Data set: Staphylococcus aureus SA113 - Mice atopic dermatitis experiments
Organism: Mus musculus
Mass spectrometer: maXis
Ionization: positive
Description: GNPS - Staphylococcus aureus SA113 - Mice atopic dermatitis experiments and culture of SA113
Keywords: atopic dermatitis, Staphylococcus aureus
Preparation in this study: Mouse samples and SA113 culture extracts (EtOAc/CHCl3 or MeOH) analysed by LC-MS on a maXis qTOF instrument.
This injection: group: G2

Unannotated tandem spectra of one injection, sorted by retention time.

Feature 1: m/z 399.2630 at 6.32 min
97.0627(46)
107.0871(79)
125.0929(68)
139.1102(43)
182.0586(58)
205.1188(52)
213.0014(67)
225.0258(70)
229.0675(54)
243.1426(75)
266.3023(46)
271.0514(53)
277.2072(46)
295.0371(67)
311.2132(67)
313.1765(42)
334.2306(54)
337.1649(57)
337.2396(100)
338.2637(57)
353.2648(73)
363.2956(54)
365.2750(54)
370.2299(43)
372.2241(75)
380.1160(48)
380.3199(51)
397.1844(69)

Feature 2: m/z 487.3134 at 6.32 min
95.0800(67)
111.1052(75)
119.0843(63)
123.1163(73)
127.0688(56)
155.0994(69)
175.0953(88)
197.0688(61)
217.1315(64)
235.0984(62)
261.1887(82)
281.2508(75)
283.1684(81)
283.2328(74)
295.2306(67)
297.2621(57)
311.2805(76)
325.2276(66)
339.2280(70)
391.2451(73)
398.2244(61)
422.3315(55)
430.2333(89)
453.3086(56)
453.3460(85)
457.2387(67)
469.2942(100)
470.3378(98)

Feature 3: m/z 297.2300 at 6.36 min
93.0726(10)
95.0462(8)
95.0853(37)
109.1003(13)
123.1137(9)
124.1165(9)
127.1116(15)
133.1023(10)
153.1266(9)
156.0908(6)
157.0910(13)
169.1226(51)
180.1405(7)
191.1808(10)
197.1211(7)
230.0615(6)
239.1614(7)
239.2021(7)
250.1402(7)
251.2379(19)
256.2697(7)
259.2445(7)
261.2188(18)
277.2130(10)
279.2332(100)
280.2321(31)
295.1846(26)
295.2236(7)

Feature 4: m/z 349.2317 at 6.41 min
177.1025(100)
190.1679(82)
191.1047(97)
208.9559(26)
249.1204(76)
259.1626(97)
259.1964(67)
269.2143(64)
274.1751(64)
276.8139(36)
283.2064(58)
292.1674(59)
302.2003(76)
303.1918(50)
307.1993(82)
308.0629(50)
311.0765(58)
311.1138(56)
330.2570(76)
333.2278(62)
333.2511(70)
343.3315(27)
345.1817(56)
346.7327(58)
346.7646(26)
347.1549(67)
347.2102(82)
347.2496(67)

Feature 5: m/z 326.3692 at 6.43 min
83.0582(12)
95.0844(13)
101.0571(10)
115.0795(8)
169.1184(9)
186.2254(15)
199.1333(9)
217.1888(8)
225.1641(6)
231.1380(7)
235.2024(7)
259.1281(8)
263.1998(14)
263.2424(6)
264.1755(9)
265.2263(7)
277.0764(7)
278.2197(6)
279.1925(8)
279.2315(43)
280.2370(12)
281.2097(100)
282.2142(25)
306.2485(7)
307.2663(8)
309.2406(31)
324.2421(8)
324.2660(5)

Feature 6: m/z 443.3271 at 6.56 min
93.0664(4)
151.9870(3)
159.0809(5)
161.0745(4)
166.1679(3)
177.1613(4)
179.0395(4)
185.1241(4)
191.1115(6)
229.1430(5)
235.1725(3)
264.1925(5)
269.2226(3)
287.2039(7)
355.2999(4)
384.3162(4)
398.1462(5)
407.3128(4)
409.3235(3)
424.3247(5)
424.3802(4)
425.3358(8)
427.3187(4)
427.3614(12)
441.2021(5)
441.2699(3)
441.3434(4)
443.3329(100)

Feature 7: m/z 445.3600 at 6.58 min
163.1074(4)
177.1253(5)
287.1849(5)
427.2592(4)
427.3593(15)
428.3682(5)
443.3336(100)
445.3654(47)

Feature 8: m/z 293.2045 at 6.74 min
95.0458(12)
95.0795(4)
97.0640(7)
119.0838(5)
123.1096(5)
131.0823(4)
135.0740(2)
136.0581(2)
151.1112(6)
159.0924(9)
171.1221(3)
221.1073(6)
223.1287(13)
233.1508(4)
237.1117(4)
238.1455(5)
239.1784(6)
275.2031(19)
277.1620(1)
277.2100(4)
291.2306(4)
293.2065(100)

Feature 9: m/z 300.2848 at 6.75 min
81.0681(6)
95.0810(11)
97.0999(9)
138.0824(6)
151.1107(6)
235.2204(7)
236.2530(4)
281.1745(7)
281.2533(11)
282.2553(5)
284.2605(3)
300.2869(100)

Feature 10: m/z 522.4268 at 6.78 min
109.0593(14)
145.0985(23)
145.1237(100)
153.0902(14)
167.0881(11)
169.1428(11)
205.0975(11)
217.1743(14)
227.1010(12)
239.2378(11)
250.1975(12)
261.2225(12)
277.1663(10)
283.2735(11)
284.2729(11)
289.2380(47)
291.1873(13)
303.2646(10)
325.1201(9)
349.1854(10)
395.1729(11)
433.2784(12)
478.3632(14)
505.4083(9)
506.3118(9)
506.4316(15)
507.3985(12)
520.3463(12)

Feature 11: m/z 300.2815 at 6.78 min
130.1619(60)
207.1410(60)
221.1905(71)
239.2366(38)
257.2526(36)
274.0915(19)
281.2450(56)
282.2505(47)
282.2849(100)
283.2360(40)
283.2571(53)
284.2643(34)

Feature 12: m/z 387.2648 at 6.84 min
97.0980(4)
104.8474(10)
107.0887(6)
125.0954(27)
143.1071(7)
156.0818(6)
171.0896(8)
171.1360(10)
173.0945(5)
189.1167(16)
199.0921(5)
199.1302(64)
217.1443(100)
218.1069(8)
218.1463(16)
231.1666(5)
245.2181(7)
276.1541(5)
278.1821(7)
293.2810(5)
297.2345(5)
298.2159(5)
310.2449(6)
349.2709(8)
359.2495(40)
360.2469(10)
361.2447(11)
385.1722(5)

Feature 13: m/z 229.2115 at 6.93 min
95.0795(56)
111.0776(68)
117.0877(100)
139.1104(47)
159.1419(18)
169.0715(61)
171.1037(49)
173.0703(51)
173.1467(52)
193.1227(49)
211.1713(41)

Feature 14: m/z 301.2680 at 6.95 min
81.0683(4)
97.1041(5)
111.1172(5)
123.1157(13)
135.1154(9)
171.1393(5)
219.2048(25)
220.2115(12)
237.2195(32)
283.2630(100)
284.2692(25)
285.2738(6)

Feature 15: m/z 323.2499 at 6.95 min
95.0819(15)
109.0950(4)
121.0991(10)
125.0968(12)
201.1516(5)
207.1545(8)
243.2246(4)
251.1250(8)
259.2211(7)
265.2550(6)
271.2505(7)
295.1826(9)
307.2623(7)
321.2387(24)
323.2523(100)

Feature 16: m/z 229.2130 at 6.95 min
101.1380(5)
103.0780(11)
111.1048(16)
112.1210(11)
167.1084(23)
169.0483(11)
182.1254(19)
211.1311(11)
211.1723(16)
229.2134(100)

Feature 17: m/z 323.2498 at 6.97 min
109.1081(39)
189.1609(32)
205.0876(47)
215.1783(47)
261.2611(32)
275.1974(28)
276.2006(48)
279.2093(41)
283.2572(31)
307.2663(100)
318.9155(15)
321.2384(84)

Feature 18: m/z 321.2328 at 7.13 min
95.0484(100)
107.0497(65)
141.0872(71)
149.0241(56)
151.1200(72)
184.8549(28)
190.1658(24)
193.0851(65)
195.9445(37)
257.8206(28)
263.1634(75)
273.2225(57)

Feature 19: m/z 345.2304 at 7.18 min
78.0162(14)
78.0457(14)
105.0686(44)
123.0819(42)
123.1192(100)
153.1634(29)
185.0573(41)
266.2491(39)
283.0901(52)
300.2552(16)
309.2278(33)
311.0737(14)
323.2514(25)
327.2843(29)
343.2902(30)

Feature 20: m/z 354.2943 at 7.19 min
89.0389(14)
90.0523(58)
90.0974(9)
93.0391(18)
107.0510(19)
111.0767(21)
127.1154(19)
135.1165(17)
167.1132(21)
181.1411(18)
241.2189(13)
247.2376(15)
253.1054(12)
257.1536(8)
265.2632(14)
271.2465(11)
279.2786(10)
314.2795(15)
319.2186(12)
329.2728(11)
331.2998(100)
332.2989(33)
336.1693(9)
341.4096(5)
350.3148(11)
352.1718(10)

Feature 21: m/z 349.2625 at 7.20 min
109.1002(10)
144.8973(3)
146.9440(3)
161.0084(3)
182.1057(3)
209.1490(7)
227.0670(8)
302.9677(10)
347.2720(2)
349.2673(100)

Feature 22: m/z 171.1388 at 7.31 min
93.0504(15)
111.0808(19)
127.1103(17)
171.1388(100)

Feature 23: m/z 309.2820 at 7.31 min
95.0856(19)
97.0967(8)
109.0999(26)
111.1127(8)
119.0872(8)
123.1178(24)
125.0810(7)
125.1288(9)
127.1118(10)
134.1035(8)
150.1381(8)
153.0878(10)
161.0848(8)
161.1351(10)
163.1524(9)
165.1248(20)
171.1424(14)
179.1770(10)
189.1617(9)
196.1750(7)
233.2171(8)
237.2508(8)
245.1366(9)
245.2218(100)
246.2297(23)
263.2352(59)
267.2712(8)
309.2791(45)

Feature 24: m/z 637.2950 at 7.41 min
96.0515(15)
117.0912(14)
147.1159(18)
148.1096(16)
153.0908(14)
156.0930(22)
215.1087(14)
223.0712(21)
279.1976(14)
295.1107(15)
311.2906(100)
312.2787(16)
312.3037(21)
337.0263(71)
337.1642(16)
393.0817(64)
394.0868(28)
525.1799(63)
526.1257(17)
581.1635(17)
581.2414(98)
582.2531(44)
583.2477(23)
601.4597(16)
619.4048(16)
634.4286(16)
635.3370(15)
635.4559(35)

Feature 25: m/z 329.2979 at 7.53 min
97.1039(38)
109.1048(10)
111.0759(12)
111.1096(12)
123.0429(12)
125.1291(19)
127.0926(7)
135.1170(18)
137.0546(8)
137.1024(11)
139.1022(13)
151.1467(11)
167.1050(12)
179.1007(14)
195.1733(11)
199.1517(7)
227.1425(11)
247.2431(21)
264.2401(8)
265.2503(47)
266.2570(8)
310.3737(11)
311.2617(32)
311.2935(100)
312.3025(43)
312.3399(9)
313.2640(8)
327.2758(8)

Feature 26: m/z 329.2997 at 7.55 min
111.1134(5)
123.1197(10)
139.1124(7)
151.1346(5)
166.1707(6)
191.1828(8)
199.0756(5)
247.2475(8)
249.2475(6)
265.1677(5)
265.2293(5)
265.2594(35)
301.2386(6)
311.2525(7)
311.2924(100)
312.3062(7)
327.2819(4)

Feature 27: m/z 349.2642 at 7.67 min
98.9842(100)
167.0716(51)
179.0673(96)
186.9298(23)
194.1273(66)
211.1081(65)
277.0845(58)
287.1605(52)
291.1614(54)
305.9371(37)
307.1515(51)
310.3112(44)
333.2772(37)
338.0751(33)
338.2412(23)
347.1731(52)
347.2509(54)

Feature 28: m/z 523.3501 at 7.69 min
95.0877(7)
184.0707(7)
209.0949(8)
211.0857(12)
211.1114(8)
212.1031(14)
216.1347(8)
261.2264(7)
263.1417(9)
267.1028(13)
269.1404(8)
279.1258(6)
280.1260(8)
281.1428(9)
293.2542(7)
299.2664(8)
313.2961(7)
336.2537(8)
351.2781(7)
357.1621(8)
393.2965(7)
475.1562(6)
485.2787(8)
520.3654(9)
521.1946(12)
521.2766(7)
521.3424(100)
521.3995(12)

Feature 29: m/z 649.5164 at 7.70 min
97.0603(9)
133.0875(11)
145.1210(100)
146.1280(8)
163.1464(6)
178.0898(9)
209.0764(5)
217.1772(11)
227.1328(8)
242.8483(6)
251.1054(6)
283.2647(11)
289.2025(6)
289.2326(11)
291.2664(9)
292.2567(6)
309.2682(7)
335.3026(7)
342.2423(6)
367.1652(6)
375.3267(6)
393.2875(5)
403.3256(6)
469.4360(7)
525.2838(6)
531.1788(9)
606.4404(7)
641.9132(7)

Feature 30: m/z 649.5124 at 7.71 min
111.1186(5)
123.0812(5)
145.1215(100)
146.1269(6)
173.0094(5)
193.1598(5)
217.1733(5)
237.1817(4)
243.1207(6)
248.2128(4)
259.1712(5)
289.2405(7)
290.2395(6)
293.1290(4)
303.1577(9)
309.2723(4)
323.1073(7)
361.2979(4)
647.4402(6)
